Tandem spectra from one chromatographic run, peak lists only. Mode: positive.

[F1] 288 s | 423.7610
top (over 50%)	295.2090, 351.2562, 361.1848, 388.2429, 407.1950
high (15 to 50%)	112.1112, 114.0934, 126.0597, 128.0808, 186.0605, 210.1597, 212.1458, 229.0634, 251.0695, 254.1776, 273.0638, 313.1843, 317.1846, 320.2032, 342.1395, 352.1863, 353.2379, 359.7724, 379.2184, 381.1810, 405.2799, 406.2596, 407.2071

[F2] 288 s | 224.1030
top (over 50%)	97.9693, 208.1169, 208.1265
high (15 to 50%)	68.0505, 79.0578, 96.9357, 97.9765, 108.0427, 119.0882, 122.1064, 124.0527, 124.8965, 135.1141, 142.9069, 144.0595, 146.1114, 149.0992, 153.0696, 164.0987, 165.0205, 165.0299, 178.1308, 180.0819, 196.1116, 200.1155, 208.1091, 209.1267, 210.1283

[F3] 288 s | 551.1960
top (over 50%)	110.0671, 269.1327, 283.1110, 493.2338, 534.2234
high (15 to 50%)	82.0706, 110.0556, 120.0837, 146.0594, 175.0776, 223.0970, 257.1281, 269.1131, 282.0413, 295.0908, 311.0893, 322.2456, 335.0939, 369.1508, 369.2834, 370.1481, 414.1763, 420.2505, 475.6880, 487.8601, 489.2143, 490.3123, 533.2778

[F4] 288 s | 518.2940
top (over 50%)	87.0446, 133.0876
high (15 to 50%)	89.0557, 89.0606, 131.0718, 141.0799, 161.0910, 177.1158, 187.1351, 191.1223, 224.1254, 248.1384, 263.1313, 278.1603, 291.1682, 317.1323, 321.1992, 325.1613, 355.2623, 386.1841, 387.2173, 431.3004, 440.3505, 445.1093, 457.2685, 458.2410, 458.2986, 501.2490

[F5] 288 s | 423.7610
top (over 50%)	112.1127, 122.0497, 145.0258, 152.1495, 202.1049, 210.1587, 217.1067, 218.1296, 220.1409, 242.1338, 266.1103, 266.1373, 295.1982, 304.2049, 318.2816, 336.2207, 365.2068, 380.9230, 406.2260, 407.2525
high (15 to 50%)	98.1005, 114.0878, 114.0928, 167.0618, 230.1543, 295.1573, 361.1943, 380.2580

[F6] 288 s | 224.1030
top (over 50%)	92.0621, 97.9643, 109.0636, 114.0973, 134.0698, 151.1133, 180.0886, 181.0945, 182.0894, 195.1183, 206.1287, 206.1361, 208.1156, 209.1183
high (15 to 50%)	95.0846, 96.9785, 98.9782, 100.9727, 103.0594, 106.0628, 110.9773, 113.0641, 113.9401, 121.0986, 151.0949, 158.0992, 169.0685, 208.1256

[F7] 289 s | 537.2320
top (over 50%)	291.2133, 311.1813, 358.1399, 456.1748, 473.8568, 476.2316, 479.2424, 479.2591, 520.2759
high (15 to 50%)	187.0533, 190.1525, 261.0865, 406.2188, 406.6596, 433.2407, 465.8293, 480.2367, 508.3231, 520.3252

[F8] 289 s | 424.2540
top (over 50%)	100.1140, 133.0406, 142.1244, 152.1426, 210.0854, 243.0745, 265.1403, 288.2166, 312.1841, 342.1505, 349.2085, 351.7494, 352.2426, 364.2444, 375.6664, 396.1398, 406.2706
high (15 to 50%)	83.0545, 110.0963, 153.0891, 188.1059, 191.0755, 209.0775, 218.0824, 240.1349, 322.1227, 342.0673, 407.1770

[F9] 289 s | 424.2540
top (over 50%)	112.1171, 140.1104, 177.1261, 287.7313, 296.1822, 343.7304, 379.1760, 424.2583
high (15 to 50%)	139.0765, 144.0721, 166.1275, 192.1711, 207.1085, 209.1196, 228.1138, 265.1391, 267.1266, 296.7221, 307.1400, 311.2131, 312.0292, 365.1595, 365.1989, 388.2019, 388.2945, 406.1330, 406.2409, 407.1936

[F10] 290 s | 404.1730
top (over 50%)	304.1942, 319.2076, 342.9884, 347.1483, 363.1740, 387.2262
high (15 to 50%)	114.0934, 121.1024, 146.0651, 151.1175, 178.0807, 206.1170, 222.1505, 247.1272, 258.1443, 286.1172, 287.1532, 288.2260, 304.1580, 309.2238, 323.1382, 327.2922, 347.1653, 347.2208, 387.0799, 387.1996, 387.2522, 388.1780

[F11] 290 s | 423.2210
top (over 50%)	423.2152
high (15 to 50%)	114.0912, 127.1006, 167.1075, 175.0877, 225.1147, 256.1837, 318.1920, 321.1669, 336.2306, 337.0691, 360.2466, 365.2009, 405.1815
mid (4 to 15%)	123.0815, 126.0908, 152.1435, 154.1235, 182.1670, 184.1136, 192.1749, 207.1074, 211.1162, 250.2083, 351.7683, 377.1983, 380.2484, 406.2316

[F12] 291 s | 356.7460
top (over 50%)	114.0915
high (15 to 50%)	93.0706, 96.0804, 148.1269, 155.1329, 209.1729, 227.1776, 228.1500, 275.1275, 276.1566, 276.1713, 314.1691, 326.2868
mid (4 to 15%)	96.0887, 96.0947, 128.0686, 138.1069, 155.1237, 162.1268, 172.1294, 173.1480, 186.1227, 196.1723, 198.1439, 210.1532, 257.1335, 322.2486, 340.2023

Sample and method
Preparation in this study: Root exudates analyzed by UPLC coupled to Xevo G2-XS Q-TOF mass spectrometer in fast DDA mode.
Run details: run type: pooled QC
Project: CoverCrop RootExudates LCMS/MS DDA
